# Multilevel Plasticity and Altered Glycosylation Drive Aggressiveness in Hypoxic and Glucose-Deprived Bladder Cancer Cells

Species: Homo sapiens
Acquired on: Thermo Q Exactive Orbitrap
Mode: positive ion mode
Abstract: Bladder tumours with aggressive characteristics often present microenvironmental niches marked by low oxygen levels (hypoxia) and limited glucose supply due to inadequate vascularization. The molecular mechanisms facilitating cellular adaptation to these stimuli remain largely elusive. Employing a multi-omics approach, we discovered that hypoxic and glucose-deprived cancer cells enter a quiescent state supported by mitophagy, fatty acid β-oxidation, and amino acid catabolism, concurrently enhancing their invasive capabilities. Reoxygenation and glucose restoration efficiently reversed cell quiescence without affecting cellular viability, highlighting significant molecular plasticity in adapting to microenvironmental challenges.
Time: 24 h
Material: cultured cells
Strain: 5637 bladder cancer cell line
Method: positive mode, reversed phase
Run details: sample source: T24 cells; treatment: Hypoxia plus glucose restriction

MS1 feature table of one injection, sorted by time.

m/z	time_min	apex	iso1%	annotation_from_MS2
81.521	8.83	1.0e6	-
273.185	8.83	3.8e5	-
125.986	8.87	2.0e6	-
89.072	8.92	1.1e6	4
261.242	9.01	8.3e5	17
322.295	9.01	4.6e5	15	C17H40NO4+
305.268	9.01	4.1e5	19
172.133	9.05	3.5e5	-
170.118	9.05	3.5e5	-
89.072	9.21	1.2e6	-
172.133	9.23	6.8e5	-	C9H18NO2+
89.072	9.34	1.2e6	-
308.258	9.34	6.0e5	17
89.072	9.52	1.1e6	-
403.232	9.52	5.1e5	23
502.316	9.59	1.8e6	29	C29H44NO6+
485.290	9.59	1.3e6	30	C29H41O6+
280.263	9.59	5.4e5	22
523.246	9.59	4.0e5	-
228.232	9.59	3.6e5	-
275.258	9.71	7.9e5	20	C16H35O3+
703.573	9.77	8.0e5	41
706.536	9.77	5.8e5	45	PC 30:0, C38H76NO8P [M+H]+
144.982	9.82	2.0e6	-
251.047	9.86	2.3e6	14
84.081	9.89	2.2e6	-
200.165	10.11	4.1e5	-	C11H22NO2+
256.263	10.14	1.2e6	17	C16H34NO+
760.582	10.16	3.3e6	46	PC 34:1, C42H82NO8P [M+H]+
732.552	10.16	2.2e6	47
758.567	10.16	1.1e6	48	PC 34:2, C42H80NO8P [M+H]+
746.567	10.18	3.8e5	55
89.072	10.20	1.1e6	-
654.331	10.32	2.0e6	39
637.304	10.32	1.1e6	-
135.979	10.36	3.9e5	-
282.279	10.38	1.3e6	21
136.016	10.38	3.8e5	-
113.108	10.47	1.8e6	-	C6H13N2+
136.016	10.50	3.9e5	-
315.253	10.52	2.7e6	18	Dibutyl sebacate, C18H34O4 [M+H]+
332.279	10.52	5.3e5	-
270.279	10.54	3.5e6	16	C17H36NO+
420.332	10.56	2.9e6	25
171.138	10.56	6.9e5	-
335.221	10.63	6.8e5	18
89.072	10.65	1.3e6	-
135.980	10.65	5.8e5	-
137.025	10.67	5.4e6	-
138.017	10.67	2.6e6	-
169.170	10.67	8.5e5	-	C10H21N2+
152.033	10.67	3.9e5	-
282.221	10.72	1.4e6	24
136.065	10.72	5.6e5	-
102.128	10.74	4.7e6	-
144.982	10.74	3.3e6	-
89.072	10.74	1.4e6	-
94.066	10.74	4.2e5	-
226.180	10.76	3.3e6	15	C13H24NO2+
176.143	10.76	1.5e6	-
108.081	10.76	9.1e5	9	C7H10N+
209.154	10.76	8.4e5	-	C13H21O2+
208.170	10.76	6.5e5	-
198.185	10.76	4.7e5	-
173.133	10.76	4.4e5	21
106.066	10.76	3.9e5	-
191.143	10.76	3.9e5	-
135.980	10.81	5.3e5	-
98.072	10.83	3.6e5	-
137.021	10.90	4.8e5	-
228.196	10.92	5.7e6	13	C13H26NO2+
244.191	10.92	2.3e6	16	C13H26NO3+
198.185	10.92	4.1e5	-
193.159	10.92	3.4e5	-
136.038	10.94	3.8e5	-
117.102	10.96	5.0e6	-	C5H13N2O+
144.982	10.96	3.4e6	-
89.072	10.96	1.5e6	-
212.020	10.96	6.5e5	11	C9H10NOS2+
124.087	10.98	5.9e5	-
136.063	10.98	5.8e5	-
136.027	10.98	5.0e5	-
271.274	11.01	4.3e5	-	C16H35N2O+
136.016	11.03	5.1e5	-
136.028	11.03	4.0e5	-
174.128	11.05	8.0e6	-	2,2,4-Trimethyl-1,2-dihydroquinoline, C12H15N [M+H]+
192.084	11.05	1.7e6	-	C11H14NS+
151.040	11.05	7.1e5	-
136.022	11.14	6.6e7	-
150.037	11.14	8.3e6	-	C8H8NS+
178.068	11.14	1.8e6	-	C10H12NS+
89.072	11.14	1.5e6	-
164.053	11.14	1.1e6	-	C9H10NS+
583.490	11.16	4.9e5	42
564.525	11.16	4.4e5	-
182.009	11.25	1.2e6	9
575.521	11.25	9.7e5	-
585.505	11.25	9.0e5	-
551.522	11.25	8.6e5	-
597.505	11.25	6.7e5	-
574.509	11.25	4.7e5	-
134.064	11.27	3.4e5	-
284.295	11.30	1.8e6	18
136.065	11.34	5.0e5	-
363.253	11.36	8.4e5	22	C22H35O4+
571.490	11.36	6.1e5	-
535.490	11.36	4.0e5	-
552.525	11.36	3.7e5	-
102.128	11.43	4.7e6	-
310.310	11.45	5.6e5	20	C20H40NO+
561.506	11.47	1.0e6	43
599.521	11.47	9.2e5	44
595.490	11.47	3.5e5	43
573.506	11.50	1.1e6	-
587.521	11.50	1.1e6	40
563.521	11.50	1.1e6	-
549.506	11.50	9.5e5	41
547.490	11.50	5.6e5	-
586.509	11.50	3.8e5	-
611.521	11.50	3.4e5	-
144.982	11.52	2.7e6	-
173.165	11.52	9.5e5	11
559.490	11.52	6.7e5	-
135.979	11.54	5.7e5	-
537.506	11.54	4.9e5	-
576.525	11.54	4.3e5	-
89.072	11.56	1.5e6	-
175.131	11.59	1.0e6	-
427.378	11.59	4.8e5	24	C26H51O4+
135.980	11.61	5.0e5	-
135.979	11.76	5.7e5	-
136.017	11.76	4.6e5	-
136.017	11.97	4.6e5	-
138.077	12.10	2.8e6	-	C5H8N5+
144.982	12.10	2.7e6	-
536.165	12.12	9.6e5	48
135.978	12.17	5.3e5	-
195.123	12.28	4.8e5	-
136.016	12.32	5.0e5	-
89.072	12.34	1.5e6	-
135.980	12.37	5.0e5	-
996.746	12.46	4.8e5	-
136.013	12.55	8.6e5	-
136.032	12.55	6.1e5	-
684.201	12.55	3.8e5	-
391.284	12.59	2.0e7	27
149.023	12.59	1.2e7	8
413.266	12.59	1.3e6	29
121.029	12.59	5.6e5	-
167.034	12.59	4.1e5	-
429.240	12.59	3.8e5	-
136.030	12.61	7.3e5	8
136.012	12.63	5.8e5	-
136.017	12.68	5.5e5	-
371.315	12.70	1.5e6	24	Di(2-ethylhexyl) adipate, C22H42O4 [M+H]+
136.013	12.70	5.6e5	-
787.601	12.86	6.3e5	-
601.537	12.86	4.1e5	-
610.183	12.97	6.9e5	-
539.522	12.99	4.7e5	-
338.341	13.01	5.8e6	24
786.598	13.01	1.3e6	-	PC 36:2, C44H84NO8P [M+H]+
135.979	13.04	5.0e5	-
611.183	13.04	3.8e5	-
136.026	13.06	4.8e5	-
136.017	13.12	4.8e5	-
136.016	13.35	5.0e5	-
577.537	13.59	4.6e5	-
137.021	13.59	4.4e5	-
136.022	13.62	6.1e7	-
136.064	13.73	5.2e5	-
135.978	13.75	4.7e5	-
589.537	13.75	4.5e5	-
136.016	13.77	4.7e5	-
565.537	13.77	4.3e5	-
144.982	13.84	2.6e6	-
136.065	13.88	3.4e5	-
144.982	14.04	2.6e6	-
135.980	14.04	5.2e5	-
136.017	14.06	4.5e5	-
74.097	14.09	1.5e6	-
511.472	14.09	6.9e5	30	C32H63O4+
136.065	14.09	4.7e5	-
497.456	14.09	4.2e5	-	C31H61O4+
528.498	14.09	4.1e5	38
135.979	14.17	5.2e5	-
783.570	14.17	4.7e5	-
782.566	14.24	8.6e5	-	C42H82NNaO8P+
136.065	14.24	5.3e5	-
136.017	14.24	4.8e5	-
553.538	14.24	3.6e5	-
135.981	14.24	3.5e5	-
808.582	14.42	5.6e5	-
136.026	14.42	3.9e5	-
135.980	14.56	4.3e5	-
136.016	14.60	4.5e5	-
784.582	14.62	3.7e5	-
136.028	14.78	4.2e5	-
136.063	14.82	4.6e5	-
135.980	14.98	4.7e5	-
